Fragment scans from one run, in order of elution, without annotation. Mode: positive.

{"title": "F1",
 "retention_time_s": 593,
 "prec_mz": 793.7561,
 "data": {"493.4239": 197, "494.4287": 337, "495.4398": 614, "496.4431": 999, "519.4393": 399, "520.4435": 760, "522.4585": 266, "547.4719": 404, "548.4750": 876, "550.4898": 149, "575.5020": 287, "576.5056": 794, "578.5199": 134, "604.5359": 136}}

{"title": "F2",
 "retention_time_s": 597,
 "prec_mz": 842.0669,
 "data": {"233.1906": 320, "523.4775": 479, "569.4283": 999, "575.5034": 825}}

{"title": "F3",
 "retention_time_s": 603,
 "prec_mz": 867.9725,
 "data": {"88.1113": 257, "552.4982": 95, "563.7888": 479, "577.6503": 97, "578.4936": 146, "578.5428": 194, "579.5214": 854, "580.5170": 389, "594.5367": 197, "597.4902": 542, "612.9097": 999, "613.5003": 100, "853.7057": 413, "853.7532": 531}}

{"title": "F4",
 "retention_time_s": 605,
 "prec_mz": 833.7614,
 "data": {"534.4538": 235, "535.4701": 387, "536.4732": 727, "537.4854": 421, "538.4891": 857, "559.4714": 411, "560.4741": 915, "562.4884": 450, "573.4843": 379, "574.4875": 904, "575.5023": 406, "576.5038": 999, "588.5049": 234, "816.7094": 490}}

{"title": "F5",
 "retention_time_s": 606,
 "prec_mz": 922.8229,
 "data": {"575.5009": 312, "576.5042": 352, "577.5074": 340, "597.4852": 84, "599.5023": 482, "601.5167": 356, "623.5005": 246, "624.5038": 72, "625.5162": 999, "627.5327": 141, "648.5038": 75, "649.5118": 277, "887.7438": 74, "905.7576": 854}}

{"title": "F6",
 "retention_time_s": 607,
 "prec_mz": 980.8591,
 "data": {"100.1144": 15, "102.1290": 123, "503.1035": 9, "599.4920": 14, "601.5049": 10, "603.5526": 6, "623.4968": 6, "655.4922": 6, "927.7825": 10, "945.8054": 21, "945.8531": 18, "963.7321": 151, "977.7095": 10, "980.8593": 999}}

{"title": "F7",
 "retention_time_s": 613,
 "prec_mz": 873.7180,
 "data": {"263.2368": 95, "573.4863": 316, "574.4892": 475, "575.5001": 712, "576.5036": 931, "577.5165": 220, "578.5188": 334, "599.5005": 624, "600.5044": 881, "601.5188": 204, "602.5186": 384, "838.7344": 178, "856.7426": 999, "870.9852": 90}}

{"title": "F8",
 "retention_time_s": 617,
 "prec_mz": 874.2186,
 "data": {"573.4849": 248, "574.4897": 488, "575.5004": 930, "576.5053": 868, "577.5160": 829, "578.5200": 808, "579.5222": 129, "599.5018": 387, "600.5046": 999, "601.5137": 693, "602.5229": 131, "838.7350": 99, "856.7440": 479, "857.7452": 240}}

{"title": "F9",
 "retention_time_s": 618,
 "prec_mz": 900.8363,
 "data": {"576.5046": 128, "577.5112": 190, "578.5206": 146, "579.5240": 157, "599.4984": 140, "600.5049": 277, "601.5151": 999, "602.5212": 264, "603.5295": 686, "604.5357": 164, "605.5389": 182, "626.5202": 178, "627.5252": 261, "883.7664": 605}}

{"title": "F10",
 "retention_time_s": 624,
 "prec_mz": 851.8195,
 "data": {"550.4861": 170, "551.4949": 326, "552.5026": 541, "553.5081": 496, "554.5126": 396, "575.5001": 95, "576.5049": 459, "577.5104": 999, "578.5157": 984, "579.5222": 158, "580.5308": 124, "605.5427": 55, "606.5444": 61, "834.7546": 55}}

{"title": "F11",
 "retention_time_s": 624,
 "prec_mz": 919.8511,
 "data": {"88.1133": 120, "612.8900": 28, "613.8906": 484, "614.8939": 999, "615.8964": 272, "919.8508": 646}}

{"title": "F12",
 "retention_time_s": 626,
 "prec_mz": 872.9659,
 "data": {"261.2190": 57, "263.2499": 43, "313.2712": 49, "549.4962": 62, "551.4817": 47, "551.5089": 130, "573.4879": 270, "575.5048": 999, "575.5443": 82, "577.5162": 246, "599.5013": 707, "601.5207": 180, "603.5264": 52, "855.7482": 416}}

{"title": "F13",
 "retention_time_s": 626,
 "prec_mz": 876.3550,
 "data": {"575.5029": 372, "576.5066": 909, "577.5141": 954, "578.5219": 862, "579.5245": 533, "601.5198": 357, "602.5219": 999, "603.5270": 765, "604.5334": 72, "605.5384": 54, "841.7605": 34, "858.7632": 85, "859.7659": 195, "873.9963": 30}}

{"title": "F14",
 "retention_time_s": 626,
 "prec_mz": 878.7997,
 "data": {"575.5031": 10, "576.5059": 32, "577.5115": 116, "578.5192": 223, "579.5240": 237, "580.5295": 108, "581.5320": 64, "602.5240": 31, "603.5277": 97, "604.5312": 179, "605.5359": 181, "606.5417": 11, "861.7740": 47, "878.8010": 999}}

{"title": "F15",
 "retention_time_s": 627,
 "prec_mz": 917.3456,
 "data": {"611.8778": 93, "612.8848": 779, "613.8914": 494, "614.8947": 54, "917.3447": 999}}

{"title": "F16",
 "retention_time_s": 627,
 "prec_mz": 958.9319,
 "data": {"88.1132": 209, "102.1281": 999, "575.5335": 28, "603.5435": 62, "955.8121": 29}}

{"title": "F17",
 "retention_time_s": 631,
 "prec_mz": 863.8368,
 "data": {"562.4906": 107, "563.5021": 510, "564.5057": 936, "565.5183": 306, "566.5208": 618, "575.5029": 268, "576.5059": 555, "577.5174": 266, "578.5206": 524, "589.5176": 467, "590.5217": 999, "592.5366": 128, "603.5303": 164, "604.5356": 409}}

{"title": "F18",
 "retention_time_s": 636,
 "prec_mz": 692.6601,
 "data": {"135.1167": 21, "147.1161": 27, "161.1311": 32, "244.2146": 21, "369.3512": 456, "370.3548": 999, "371.3581": 655, "675.5937": 36}}

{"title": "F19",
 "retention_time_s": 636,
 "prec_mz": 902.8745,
 "data": {"265.2516": 57, "339.2884": 45, "575.5010": 101, "577.5161": 189, "601.5159": 275, "603.5308": 999, "604.5624": 35, "604.9518": 35, "605.1387": 33, "605.5421": 276, "629.5471": 285, "867.7764": 31, "885.7869": 228, "899.9316": 38}}

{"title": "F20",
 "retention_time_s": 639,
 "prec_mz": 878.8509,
 "data": {"549.4884": 30, "575.5051": 48, "576.5068": 178, "577.5157": 525, "578.5221": 790, "579.5266": 999, "580.5361": 172, "581.5410": 188, "603.5326": 145, "604.5382": 558, "605.5426": 831, "607.5554": 41, "861.7814": 71, "875.9967": 31}}

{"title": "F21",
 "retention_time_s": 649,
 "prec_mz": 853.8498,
 "data": {"551.5017": 320, "552.5061": 585, "579.5342": 465, "580.5371": 999, "608.5676": 40}}

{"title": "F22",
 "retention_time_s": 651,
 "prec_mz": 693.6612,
 "data": {"147.1170": 21, "161.1318": 22, "369.3518": 752, "370.3544": 999, "676.6010": 26}}

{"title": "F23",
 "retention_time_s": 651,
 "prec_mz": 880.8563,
 "data": {"551.5004": 323, "577.5128": 115, "578.5197": 366, "579.5286": 660, "580.5336": 387, "581.5374": 412, "605.5457": 113, "606.5524": 396, "607.5618": 999, "609.5562": 21, "863.7845": 23}}

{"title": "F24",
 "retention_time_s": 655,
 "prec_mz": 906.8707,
 "data": {"549.4966": 28, "577.5161": 415, "579.5318": 172, "603.5175": 32, "603.5497": 29, "604.5369": 175, "605.5463": 999, "606.5529": 246, "607.5602": 928, "608.5751": 48, "609.5695": 65, "632.5716": 37, "633.5779": 537, "635.6033": 41}}

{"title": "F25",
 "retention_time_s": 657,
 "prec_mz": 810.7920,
 "data": {"184.0729": 419, "321.2120": 62, "369.3546": 131, "370.3554": 189, "381.2293": 58, "382.2346": 54, "537.5245": 999, "551.5018": 124, "565.5414": 50, "565.5762": 83, "750.5739": 677, "750.6232": 74, "793.7797": 83, "810.7828": 441}}

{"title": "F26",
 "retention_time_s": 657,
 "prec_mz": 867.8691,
 "data": {"579.5326": 504, "580.5375": 999}}

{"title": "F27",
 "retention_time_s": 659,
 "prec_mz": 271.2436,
 "data": {"99.0953": 145, "105.0713": 150, "119.0903": 478, "121.0957": 161, "123.1131": 243, "127.9591": 330, "127.9666": 124, "142.0810": 261, "149.1332": 89, "169.9673": 999, "210.9850": 212, "212.1285": 213, "253.2161": 581, "254.1498": 175}}

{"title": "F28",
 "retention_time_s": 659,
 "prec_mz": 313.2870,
 "data": {"91.0555": 806, "107.0905": 41, "135.1168": 49, "149.0229": 999, "149.1291": 58, "173.1361": 41, "189.1696": 114, "203.1783": 88, "205.0871": 228, "229.2231": 40, "239.0722": 69, "257.2241": 43, "296.1884": 46, "313.2884": 963}}

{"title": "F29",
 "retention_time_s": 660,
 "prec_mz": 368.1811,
 "data": {"88.1121": 98, "101.0633": 999, "199.9606": 444, "219.2110": 310, "227.1782": 158, "245.1940": 491, "247.2415": 823, "255.2130": 752, "275.2694": 694, "351.2218": 882, "351.2425": 196}}

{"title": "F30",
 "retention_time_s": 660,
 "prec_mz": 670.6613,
 "data": {"135.1187": 20, "147.1159": 23, "161.1332": 22, "234.2282": 23, "369.3516": 375, "370.3543": 999, "371.3575": 726}}

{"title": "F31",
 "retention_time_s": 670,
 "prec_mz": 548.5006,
 "data": {"107.0500": 181, "107.0596": 34, "149.0596": 321, "163.1097": 186, "167.0702": 377, "419.3391": 315, "419.3605": 427, "475.4127": 999, "475.4478": 265, "531.4934": 373, "548.4973": 770}}

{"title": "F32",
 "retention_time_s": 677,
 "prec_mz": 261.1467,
 "data": {"98.9755": 999, "99.9788": 310, "129.0520": 115, "139.9996": 370, "141.0031": 209, "149.1250": 101, "159.0318": 263, "159.9939": 153, "160.0346": 299, "200.0612": 124, "201.0637": 163, "226.1546": 124, "244.1253": 154, "244.2002": 94}}

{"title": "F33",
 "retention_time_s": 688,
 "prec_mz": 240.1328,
 "data": {"84.0823": 26, "85.0409": 420, "105.0367": 25, "115.0153": 23, "127.0863": 710, "138.0713": 29, "139.0388": 26, "149.0225": 58, "156.0744": 62, "177.0536": 23, "180.9766": 60, "198.0899": 115, "198.1241": 51, "240.1323": 999}}

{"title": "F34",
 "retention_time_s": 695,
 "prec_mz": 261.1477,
 "data": {"98.9758": 999, "98.9918": 150, "99.9791": 252, "140.0012": 370, "141.0049": 240, "141.0415": 103, "158.9963": 175, "159.0332": 452, "160.0067": 165, "160.0371": 344, "201.0605": 213, "220.0998": 129, "226.1484": 87, "242.9758": 316}}

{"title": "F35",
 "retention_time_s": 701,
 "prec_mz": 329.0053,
 "data": {"80.9734": 47, "98.9849": 999, "174.9916": 381, "176.9887": 210, "225.0149": 24, "247.0053": 35, "250.9988": 187, "252.9983": 355, "269.1834": 30, "270.1466": 35, "329.0039": 907}}

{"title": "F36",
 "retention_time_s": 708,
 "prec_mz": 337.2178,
 "data": {"84.0811": 315, "104.9910": 220, "128.9560": 136, "152.0494": 169, "186.9949": 129, "216.9473": 101, "236.1399": 264, "250.2264": 217, "254.1134": 82, "254.1528": 999, "254.9895": 151, "295.1434": 118, "295.1729": 162, "295.2158": 266}}

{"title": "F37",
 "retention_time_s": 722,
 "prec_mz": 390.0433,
 "data": {"129.0494": 79, "201.1429": 261, "229.1788": 209, "266.9909": 282, "271.9352": 76, "304.9603": 121, "346.0249": 236, "348.9892": 129, "355.0695": 999, "355.2522": 130, "355.2867": 912, "373.0988": 45, "373.2997": 267, "373.3251": 134}}

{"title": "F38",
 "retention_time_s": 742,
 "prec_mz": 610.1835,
 "data": {"221.0828": 101, "266.9978": 77, "281.0516": 83, "326.9637": 25, "355.0699": 457, "400.9880": 39, "415.0346": 32, "489.0555": 12, "577.1238": 17, "610.1839": 999}}

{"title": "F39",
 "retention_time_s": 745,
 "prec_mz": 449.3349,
 "data": {"59.0634": 999, "84.0811": 21, "102.1321": 43, "366.1741": 67}}

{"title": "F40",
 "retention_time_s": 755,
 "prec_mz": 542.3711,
 "data": {"101.0619": 42, "196.9735": 86, "222.9901": 85, "225.0056": 397, "235.0261": 152, "237.0424": 21, "253.0416": 164, "477.2911": 158, "495.3006": 55, "495.3232": 25, "507.3321": 999, "525.3552": 310}}

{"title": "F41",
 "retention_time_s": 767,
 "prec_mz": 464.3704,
 "data": {"74.0978": 601, "88.1113": 66, "147.0648": 40, "149.0218": 37, "223.0652": 75, "326.9813": 46, "341.0241": 214, "343.0151": 495, "381.2213": 103, "429.0913": 125, "431.0872": 450, "447.1181": 778, "447.3461": 32, "464.3733": 999}}

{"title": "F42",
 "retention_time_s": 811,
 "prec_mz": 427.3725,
 "data": {"57.0733": 30, "71.0867": 31, "88.1127": 34, "121.1016": 48, "139.1119": 203, "185.1169": 999, "203.1233": 83, "262.9818": 107, "297.2408": 38, "315.2546": 130, "344.9799": 183, "410.2747": 155, "410.3884": 89, "427.3768": 944}}

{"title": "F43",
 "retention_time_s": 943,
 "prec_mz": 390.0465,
 "data": {"107.9715": 113, "267.0012": 133, "285.9505": 184, "294.9194": 140, "304.9719": 380, "312.9347": 96, "329.9485": 198, "346.0323": 152, "348.1734": 254, "348.9903": 610, "355.0710": 999, "355.2434": 205, "355.2863": 846, "373.3017": 315}}

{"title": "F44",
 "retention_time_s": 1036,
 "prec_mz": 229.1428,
 "data": {"55.0564": 358, "111.0458": 309, "127.0880": 544, "127.9545": 741, "128.9572": 999, "129.0561": 392, "168.9833": 314, "170.9671": 925, "187.1111": 377, "187.1434": 849, "187.9933": 662, "210.9859": 301, "211.1337": 426, "212.0759": 301}}

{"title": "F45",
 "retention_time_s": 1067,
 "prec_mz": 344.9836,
 "data": {"98.9844": 50, "104.9921": 222, "174.9903": 30, "180.9791": 34, "181.0143": 232, "216.0295": 24, "225.0067": 23, "241.0723": 39, "252.0023": 42, "262.9810": 987, "328.0130": 105, "328.0819": 354, "344.9845": 999}}

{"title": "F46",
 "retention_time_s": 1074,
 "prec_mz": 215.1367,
 "data": {"85.0392": 42, "89.0356": 216, "102.0901": 36, "113.9512": 94, "114.0409": 33, "131.0816": 477, "154.9319": 51, "154.9781": 101, "155.0823": 84, "156.0837": 59, "173.0910": 96, "173.1279": 999, "198.1295": 212, "215.1380": 408}}

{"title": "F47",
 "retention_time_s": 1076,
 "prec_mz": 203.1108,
 "data": {"60.0466": 85, "83.0000": 999, "98.9777": 48, "101.0090": 682, "101.9515": 119, "102.0924": 202, "111.0016": 80, "128.9557": 50, "142.9400": 43, "143.0182": 163, "143.0552": 909, "161.0661": 51, "161.0962": 107, "203.1141": 359}}

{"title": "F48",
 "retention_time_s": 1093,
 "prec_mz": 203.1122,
 "data": {"60.0484": 58, "82.9992": 999, "101.0090": 679, "101.9513": 106, "102.0897": 95, "111.0051": 64, "142.9788": 45, "143.0218": 168, "143.0545": 765, "161.0647": 46, "161.0928": 71, "161.9718": 52, "162.0079": 46, "203.1134": 280}}

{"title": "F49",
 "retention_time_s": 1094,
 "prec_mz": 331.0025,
 "data": {"91.0567": 167, "92.0583": 131, "98.9848": 999, "149.0209": 199, "150.0263": 169, "174.9934": 185, "176.9902": 320, "206.0891": 102, "252.9984": 462, "254.9954": 178, "270.9145": 52, "312.9400": 56, "314.1475": 304, "331.0029": 779}}

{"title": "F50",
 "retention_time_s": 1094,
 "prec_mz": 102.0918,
 "data": {"58.0668": 24, "60.0479": 999, "60.0848": 78, "102.0934": 667}}

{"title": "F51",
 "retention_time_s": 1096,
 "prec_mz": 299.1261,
 "data": {"96.9514": 160, "112.9225": 40, "130.9379": 832, "140.9603": 77, "153.0155": 130, "180.9792": 61, "187.0000": 999, "216.9504": 376, "239.0105": 104, "243.0648": 519, "256.9601": 48, "257.9677": 149, "280.9306": 75, "299.1276": 537}}

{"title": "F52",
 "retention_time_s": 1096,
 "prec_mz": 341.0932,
 "data": {"152.0645": 52, "165.0730": 46, "214.9603": 106, "218.9753": 110, "220.9458": 185, "237.0050": 67, "247.0465": 30, "254.9503": 31, "258.9413": 31, "265.0916": 31, "280.9006": 41, "280.9230": 49, "280.9662": 49, "341.0944": 999}}

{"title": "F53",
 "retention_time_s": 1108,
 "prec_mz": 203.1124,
 "data": {"82.9988": 999, "98.9758": 24, "101.0089": 767, "101.9512": 105, "101.9729": 27, "102.0901": 127, "111.0030": 35, "143.0182": 141, "143.0546": 779, "161.0652": 52, "161.0949": 73, "161.9654": 48, "203.1111": 336}}

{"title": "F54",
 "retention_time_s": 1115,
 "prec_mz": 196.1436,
 "data": {"69.9641": 156, "71.9421": 77, "112.0518": 293, "113.9510": 999, "136.0417": 55, "154.0531": 33, "154.0641": 57, "154.0984": 288, "154.1279": 38, "154.9769": 865, "161.0961": 101, "179.0690": 36, "179.1080": 158, "196.1436": 627}}

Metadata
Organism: Homo sapiens
Sample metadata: material: plasma
Title: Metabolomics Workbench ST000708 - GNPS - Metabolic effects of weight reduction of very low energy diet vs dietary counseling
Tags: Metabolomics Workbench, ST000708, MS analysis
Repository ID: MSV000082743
